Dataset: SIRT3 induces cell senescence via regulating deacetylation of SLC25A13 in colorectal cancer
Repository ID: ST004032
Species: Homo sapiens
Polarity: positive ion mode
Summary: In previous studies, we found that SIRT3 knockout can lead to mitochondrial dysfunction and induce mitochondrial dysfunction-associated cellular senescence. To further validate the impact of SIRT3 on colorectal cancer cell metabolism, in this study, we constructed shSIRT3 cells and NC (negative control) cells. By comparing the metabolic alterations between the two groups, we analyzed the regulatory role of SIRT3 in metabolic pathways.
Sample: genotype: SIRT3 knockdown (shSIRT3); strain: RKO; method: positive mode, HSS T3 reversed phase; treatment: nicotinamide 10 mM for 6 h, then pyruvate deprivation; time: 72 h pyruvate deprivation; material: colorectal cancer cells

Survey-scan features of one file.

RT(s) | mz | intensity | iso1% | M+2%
665 | 109.521 | 1.8e6 | - | -
665 | 457.397 | 8.3e5 | - | -
665 | 382.233 | 6.5e5 | - | -
665 | 118.050 | 4.8e5 | - | -
665 | 150.091 | 4.1e5 | - | -
666 | 426.295 | 1.1e6 | - | -
666 | 528.305 | 8.9e5 | - | -
666 | 242.210 | 7.4e5 | - | -
666 | 547.354 | 5.2e5 | - | -
666 | 279.092 | 4.3e5 | - | -
666 | 701.211 | 4.3e5 | - | -
666 | 494.358 | 3.9e5 | - | -
667 | 374.361 | 2.2e6 | 25 | -
667 | 120.025 | 1.7e6 | - | -
667 | 366.290 | 8.2e5 | - | -
667 | 288.142 | 7.1e5 | - | -
667 | 123.116 | 5.1e5 | - | -
667 | 238.215 | 4.5e5 | - | -
668 | 141.983 | 1.9e6 | - | -
668 | 468.306 | 1.7e6 | - | -
668 | 265.181 | 1.3e6 | - | -
668 | 529.354 | 8.6e5 | - | -
668 | 282.265 | 4.3e5 | - | -
668 | 509.369 | 3.8e5 | - | -
668 | 527.314 | 3.6e5 | - | -
669 | 346.330 | 5.9e6 | 21 | -
669 | 281.294 | 1.1e6 | - | -
669 | 269.210 | 3.8e5 | - | -
670 | 298.345 | 1.5e6 | - | -
670 | 340.319 | 9.4e5 | - | -
670 | 447.199 | 8.9e5 | 37 | -
670 | 280.248 | 6.7e5 | - | -
670 | 121.064 | 3.7e5 | - | -
671 | 429.188 | 2.4e6 | 30 | -
671 | 466.290 | 1.5e6 | 27 | -
671 | 512.332 | 8.5e5 | - | -
671 | 406.340 | 6.9e5 | - | -
671 | 344.314 | 5.4e5 | - | -
672 | 328.319 | 2.1e6 | - | -
672 | 181.013 | 1.2e6 | - | -
672 | 111.519 | 6.3e5 | - | -
672 | 610.312 | 5.5e5 | - | -
672 | 446.215 | 5.4e5 | - | -
672 | 226.011 | 4.3e5 | - | -
672 | 247.241 | 3.6e5 | - | -
673 | 242.283 | 4.5e6 | 20 | -
673 | 273.089 | 2.3e6 | 16 | -
673 | 289.141 | 1.1e6 | - | -
673 | 448.243 | 1.0e6 | - | -
673 | 386.324 | 5.9e5 | - | -
673 | 209.012 | 5.4e5 | - | -
674 | 111.522 | 1.7e6 | - | -
674 | 572.367 | 1.5e6 | - | -
674 | 121.023 | 7.9e5 | - | -
674 | 310.152 | 6.6e5 | - | -
674 | 549.312 | 6.2e5 | - | -
674 | 186.980 | 6.1e5 | - | -
674 | 550.312 | 6.1e5 | 71 | -
674 | 482.378 | 6.0e5 | - | -
674 | 266.210 | 5.9e5 | - | -
674 | 453.366 | 5.4e5 | - | -
674 | 290.141 | 4.2e5 | - | -
675 | 312.324 | 3.8e6 | 24 | -
675 | 284.220 | 2.5e6 | - | -
675 | 298.645 | 4.8e5 | - | -
675 | 741.521 | 3.6e5 | - | -
676 | 206.066 | 5.4e6 | 7 | -
676 | 113.034 | 3.4e6 | - | -
676 | 490.290 | 2.9e6 | 26 | -
676 | 372.345 | 1.1e6 | - | -
676 | 427.387 | 9.8e5 | - | -
676 | 522.386 | 8.6e5 | - | -
676 | 195.137 | 7.8e5 | - | -
676 | 91.505 | 6.3e5 | - | -
676 | 272.184 | 5.4e5 | - | -
676 | 279.230 | 5.0e5 | - | -
676 | 522.405 | 3.9e5 | - | -
676 | 366.334 | 3.8e5 | - | -
677 | 288.639 | 4.0e6 | 32 | 10
677 | 400.340 | 2.0e6 | - | -
677 | 560.309 | 1.1e6 | 34 | -
677 | 447.199 | 1.0e6 | - | -
677 | 1043.698 | 7.4e5 | 60 | -
677 | 214.089 | 7.3e5 | - | -
677 | 426.319 | 6.3e5 | - | -
677 | 573.371 | 6.0e5 | - | -
677 | 454.291 | 5.1e5 | - | -
677 | 478.290 | 3.5e5 | - | -
678 | 351.321 | 1.6e6 | - | -
678 | 184.985 | 1.5e6 | - | -
678 | 354.334 | 7.9e5 | - | -
679 | 90.507 | 1.5e6 | - | -
679 | 256.298 | 1.4e6 | 18 | -
679 | 96.841 | 1.1e6 | - | -
679 | 268.298 | 3.7e5 | - | -
680 | 158.153 | 5.0e6 | - | -
680 | 159.080 | 1.3e6 | - | -
680 | 132.531 | 1.2e6 | - | -
680 | 344.287 | 6.2e5 | - | -
680 | 581.305 | 4.1e5 | - | -
681 | 408.321 | 2.0e6 | 25 | -
681 | 363.181 | 1.1e6 | - | -
681 | 342.371 | 7.6e5 | - | -
681 | 340.356 | 5.6e5 | - | -
681 | 132.065 | 3.5e5 | - | -
682 | 426.355 | 1.7e6 | - | -
682 | 207.016 | 1.2e6 | - | -
682 | 284.329 | 1.0e6 | - | -
682 | 314.303 | 8.5e5 | - | -
682 | 215.223 | 6.7e5 | - | -
682 | 429.439 | 5.2e5 | - | -
682 | 838.545 | 4.9e5 | - | -
682 | 274.182 | 3.7e5 | - | -
683 | 258.205 | 5.0e5 | - | -
683 | 516.305 | 4.9e5 | - | -
684 | 431.204 | 3.6e6 | 26 | -
684 | 133.064 | 2.1e6 | - | -
684 | 371.325 | 1.7e6 | - | -
684 | 270.314 | 1.0e6 | - | -
684 | 652.220 | 4.2e5 | - | -
684 | 282.314 | 3.9e5 | - | -
684 | 689.555 | 3.8e5 | - | -
685 | 453.186 | 2.4e6 | 30 | -
685 | 657.175 | 1.2e6 | 36 | -
685 | 448.230 | 1.0e6 | - | -
685 | 408.291 | 9.8e5 | - | -
685 | 476.262 | 9.0e5 | - | -
685 | 342.335 | 6.0e5 | - | -
685 | 588.357 | 5.7e5 | - | -
685 | 277.178 | 4.4e5 | - | -
686 | 348.288 | 8.5e5 | - | -
686 | 81.045 | 7.6e5 | - | -
686 | 265.267 | 7.3e5 | - | -
686 | 219.173 | 3.9e5 | - | -
686 | 635.193 | 3.7e5 | - | -
686 | 480.342 | 3.6e6 | 26 | -
686 | 415.209 | 2.2e6 | 27 | -
686 | 426.259 | 1.4e6 | - | -
686 | 402.392 | 9.9e5 | - | -
686 | 460.267 | 7.9e5 | - | -
686 | 289.251 | 7.8e5 | - | -
686 | 437.191 | 6.2e5 | - | -
686 | 467.330 | 4.5e5 | - | -
686 | 155.993 | 3.5e5 | - | -
687 | 440.407 | 3.8e6 | 25 | -
687 | 316.283 | 1.4e6 | - | -
687 | 298.272 | 9.1e5 | - | -
687 | 211.542 | 7.2e5 | - | -
687 | 254.210 | 6.5e5 | - | -
687 | 280.262 | 4.1e5 | - | -
688 | 368.350 | 1.8e6 | - | -
688 | 128.088 | 9.5e5 | - | -
688 | 100.058 | 8.2e5 | - | -
688 | 157.123 | 5.4e5 | - | -
688 | 316.809 | 4.9e5 | - | -
689 | 314.340 | 2.8e6 | 21 | -
689 | 374.361 | 1.6e6 | - | -
689 | 96.841 | 8.6e5 | - | -
689 | 172.169 | 6.4e5 | - | -
689 | 183.009 | 5.7e5 | - | -
689 | 621.299 | 4.2e5 | - | -
689 | 265.769 | 3.7e5 | - | -
690 | 490.288 | 2.5e6 | 25 | -
690 | 330.244 | 1.9e6 | 24 | -
690 | 361.180 | 9.8e5 | - | -
690 | 112.519 | 6.1e5 | - | -
690 | 195.992 | 5.2e5 | - | -
690 | 178.990 | 4.8e5 | - | -
690 | 511.300 | 4.1e5 | - | -
690 | 379.722 | 4.0e5 | - | -
690 | 353.296 | 3.7e5 | - | -
691 | 356.350 | 7.8e5 | - | -
691 | 130.533 | 5.3e5 | - | -
691 | 741.521 | 4.2e5 | - | -
691 | 789.543 | 3.9e5 | - | -
692 | 500.274 | 5.3e6 | 30 | -
692 | 156.120 | 5.2e6 | - | -
692 | 98.984 | 3.9e6 | - | -
692 | 385.340 | 7.1e5 | - | -
692 | 410.048 | 5.1e5 | - | -
692 | 743.537 | 4.3e5 | - | -
693 | 270.314 | 4.9e6 | 20 | -
693 | 550.384 | 3.6e6 | 33 | -
693 | 227.210 | 1.7e6 | - | -
693 | 768.547 | 1.1e6 | 63 | -
694 | 250.999 | 2.1e6 | - | -
694 | 545.172 | 1.8e6 | 48 | -
694 | 140.010 | 1.6e6 | - | -
694 | 110.522 | 1.6e6 | - | -
694 | 360.360 | 1.5e6 | - | -
694 | 174.991 | 6.8e5 | - | -
694 | 130.521 | 6.7e5 | - | -
694 | 374.061 | 5.7e5 | - | -
694 | 740.552 | 5.2e5 | - | -
695 | 453.186 | 5.1e6 | 24 | -
695 | 426.259 | 4.2e6 | 22 | -
695 | 316.283 | 2.1e6 | - | -
695 | 252.996 | 1.4e6 | - | -
695 | 298.272 | 1.1e6 | - | -
695 | 316.307 | 1.1e6 | - | -
695 | 338.265 | 9.7e5 | - | -
695 | 226.625 | 9.0e5 | - | -
695 | 248.139 | 8.9e5 | - | -
695 | 187.999 | 8.9e5 | - | -
695 | 476.261 | 8.3e5 | - | -
695 | 504.342 | 5.3e5 | - | -
695 | 450.259 | 5.2e5 | - | -
695 | 299.256 | 5.0e5 | - | -
695 | 798.534 | 4.4e5 | - | -
695 | 385.258 | 4.4e5 | - | -
695 | 830.562 | 4.0e5 | - | -
695 | 125.090 | 3.7e5 | - | -
695 | 431.204 | 5.8e6 | 26 | -
695 | 297.132 | 5.0e6 | 19 | -
695 | 133.064 | 1.8e6 | - | -
695 | 370.402 | 1.5e6 | - | -
695 | 448.230 | 1.2e6 | - | -
695 | 249.136 | 4.9e5 | - | -
695 | 490.456 | 4.9e5 | - | -
695 | 268.652 | 4.5e5 | - | -
696 | 476.275 | 3.6e6 | - | -
696 | 504.306 | 4.0e5 | - | -
697 | 796.565 | 3.8e6 | 51 | -
697 | 245.732 | 2.4e6 | 30 | -
697 | 365.337 | 1.0e6 | - | -
697 | 384.257 | 8.8e5 | 78 | -
697 | 135.116 | 3.8e5 | - | -
698 | 789.463 | 3.7e6 | 47 | -
698 | 449.346 | 3.6e6 | 27 | -
698 | 751.508 | 3.6e6 | - | -
698 | 394.268 | 2.4e6 | 20 | -
698 | 236.105 | 1.9e6 | - | -
698 | 247.138 | 1.6e6 | - | -
698 | 282.129 | 1.0e6 | - | -
698 | 393.738 | 9.7e5 | - | -
698 | 85.943 | 8.9e5 | - | -
698 | 248.073 | 5.3e5 | - | -
698 | 85.941 | 5.1e5 | - | -
699 | 269.246 | 5.6e6 | 20 | -
699 | 492.306 | 3.8e6 | 28 | -
699 | 135.080 | 2.9e6 | - | -
699 | 311.256 | 2.3e6 | - | -
699 | 251.235 | 1.8e6 | - | -
699 | 211.207 | 1.6e6 | - | -
699 | 312.360 | 1.2e6 | - | -
699 | 411.356 | 1.2e6 | - | -
699 | 247.241 | 1.2e6 | - | -
699 | 506.262 | 9.4e5 | - | -
699 | 284.329 | 8.7e5 | - | -
699 | 281.246 | 5.8e5 | - | -
699 | 283.262 | 5.3e5 | - | -
699 | 84.082 | 4.1e5 | - | -
700 | 482.358 | 5.5e6 | 29 | -
700 | 338.340 | 3.1e6 | 25 | -
700 | 812.441 | 2.8e6 | 50 | -
700 | 299.147 | 2.5e6 | - | -
700 | 882.507 | 2.1e6 | - | -
700 | 272.199 | 7.8e5 | - | -
700 | 828.413 | 7.5e5 | - | -
700 | 904.488 | 6.9e5 | - | -
701 | 851.392 | 4.7e6 | 51 | -
701 | 846.437 | 3.9e6 | 55 | -
701 | 229.239 | 3.5e6 | 30 | -
701 | 531.271 | 3.0e6 | 30 | -
701 | 501.496 | 3.0e6 | 33 | -
701 | 107.085 | 2.5e6 | - | -
701 | 119.083 | 2.3e6 | - | -
701 | 251.252 | 2.2e6 | - | -
701 | 91.054 | 2.1e6 | - | -
701 | 397.199 | 1.5e6 | - | -
701 | 413.213 | 1.4e6 | 53 | -
701 | 866.476 | 1.3e6 | - | -
701 | 96.841 | 1.3e6 | - | -
701 | 255.581 | 1.1e6 | - | -
701 | 295.116 | 1.0e6 | - | -
701 | 442.169 | 9.2e5 | - | -
701 | 298.345 | 8.8e5 | - | -
701 | 398.324 | 7.8e5 | - | -
701 | 105.070 | 7.1e5 | - | -
701 | 542.321 | 5.5e6 | 36 | -
701 | 867.367 | 2.9e6 | 61 | -
701 | 457.470 | 2.0e6 | 39 | -
701 | 96.841 | 1.8e6 | - | -
701 | 308.220 | 1.1e6 | - | -
701 | 488.298 | 8.7e5 | - | -
701 | 584.316 | 8.0e5 | - | -
701 | 276.094 | 7.1e5 | - | -
701 | 114.055 | 4.4e5 | - | -
702 | 113.034 | 3.1e6 | - | -
702 | 336.155 | 1.8e6 | - | -
702 | 477.278 | 9.0e5 | - | -
702 | 760.610 | 8.5e5 | - | -
702 | 82.053 | 6.8e5 | - | -
702 | 338.152 | 5.9e5 | - | -
703 | 84.508 | 3.1e6 | - | -
703 | 84.507 | 1.8e6 | - | -
703 | 580.338 | 1.0e6 | - | -
703 | 488.357 | 6.5e5 | - | -
703 | 138.054 | 4.7e5 | - | -
704 | 238.034 | 4.4e6 | - | -
704 | 336.310 | 4.2e6 | 20 | -
704 | 256.226 | 4.2e6 | 19 | -
704 | 468.438 | 1.9e6 | - | -
704 | 506.358 | 1.3e6 | 31 | -
704 | 195.137 | 1.1e6 | - | -
704 | 491.227 | 9.6e5 | - | -
704 | 199.179 | 8.2e5 | - | -
704 | 278.208 | 8.1e5 | - | -
704 | 183.185 | 8.0e5 | - | -
704 | 230.143 | 7.7e5 | - | -
704 | 546.318 | 6.5e5 | - | -
704 | 377.226 | 5.7e5 | - | -
704 | 268.652 | 4.3e5 | - | -
704 | 490.457 | 4.2e5 | - | -
704 | 341.303 | 4.2e5 | - | -
704 | 279.283 | 3.9e5 | - | -
705 | 173.095 | 2.4e6 | - | -
705 | 548.368 | 1.7e6 | 43 | -
705 | 274.624 | 1.3e6 | - | -
705 | 111.521 | 6.1e5 | - | -
705 | 524.295 | 4.7e5 | - | -
705 | 146.080 | 3.9e5 | - | -
706 | 540.302 | 1.3e6 | 25 | -
706 | 526.311 | 9.7e5 | - | -
706 | 512.332 | 8.0e5 | - | -
706 | 456.319 | 5.2e5 | - | -
706 | 121.023 | 4.9e5 | - | -
706 | 476.312 | 3.6e5 | - | -
707 | 398.433 | 2.9e6 | - | -
707 | 538.441 | 2.4e6 | 32 | -
707 | 283.240 | 9.8e5 | - | -
707 | 506.322 | 7.5e5 | - | -
707 | 504.305 | 4.6e5 | - | -
707 | 358.275 | 3.7e5 | - | -
707 | 560.333 | 1.3e6 | - | -
707 | 236.163 | 5.3e5 | - | -
707 | 120.080 | 4.5e5 | - | -
708 | 352.319 | 3.5e6 | - | -
708 | 474.257 | 1.5e6 | - | -
708 | 410.264 | 1.4e6 | - | -
708 | 634.331 | 1.0e6 | 45 | -
708 | 288.251 | 1.0e6 | - | -
708 | 532.335 | 7.3e5 | - | -
708 | 392.311 | 7.1e5 | - | -
708 | 113.016 | 6.9e5 | - | -
708 | 453.146 | 6.4e5 | - | -
708 | 386.324 | 6.2e5 | - | -
708 | 297.241 | 5.7e5 | - | -
708 | 530.321 | 4.3e5 | - | -
708 | 105.070 | 4.1e5 | - | -
709 | 288.768 | 1.8e6 | 34 | -
709 | 302.766 | 8.8e5 | - | -
709 | 165.982 | 6.3e5 | - | -
709 | 111.522 | 5.9e5 | - | -
709 | 440.275 | 5.5e5 | - | -
709 | 657.175 | 4.2e5 | - | -
709 | 715.506 | 3.5e5 | - | -
710 | 209.189 | 5.8e5 | - | -
711 | 124.086 | 5.8e6 | - | -
711 | 234.161 | 2.6e6 | - | -
711 | 278.246 | 1.8e6 | - | -
711 | 236.158 | 9.2e5 | - | -
711 | 385.271 | 8.3e5 | - | -
711 | 658.331 | 8.1e5 | - | -
711 | 238.215 | 6.6e5 | - | -
711 | 383.329 | 4.5e5 | - | -
712 | 270.277 | 2.1e6 | 19 | -
712 | 182.008 | 1.2e6 | - | -
712 | 529.527 | 1.1e6 | - | -
712 | 353.322 | 9.9e5 | - | -
712 | 308.293 | 9.1e5 | - | -
712 | 265.267 | 7.9e5 | - | -
712 | 186.184 | 7.1e5 | - | -
712 | 334.309 | 5.7e5 | - | -
712 | 123.579 | 4.1e5 | - | -
713 | 274.624 | 3.4e6 | 24 | -
713 | 532.277 | 1.6e6 | 34 | -
713 | 987.635 | 1.2e6 | 61 | -
713 | 502.323 | 7.6e5 | - | -
713 | 230.210 | 5.5e5 | - | -
713 | 271.225 | 4.7e5 | - | -
714 | 524.272 | 3.3e6 | - | -
714 | 300.270 | 2.7e6 | 21 | -
714 | 110.521 | 1.6e6 | - | -
714 | 500.272 | 1.4e6 | - | -
714 | 610.331 | 8.5e5 | - | -
714 | 252.739 | 7.5e5 | - | -
714 | 307.788 | 7.0e5 | - | -
714 | 521.281 | 5.4e5 | - | -
714 | 295.137 | 5.1e5 | - | -
714 | 285.202 | 4.5e5 | - | -
715 | 361.272 | 2.1e6 | 20 | -
715 | 96.841 | 1.7e6 | - | -
715 | 337.271 | 1.5e6 | - | -
715 | 84.082 | 4.2e5 | - | -
715 | 774.561 | 4.1e5 | - | -
715 | 509.341 | 3.7e5 | - | -
715 | 84.060 | 3.6e5 | - | -
715 | 123.080 | 3.5e5 | - | -
715 | 84.508 | 4.0e6 | - | -
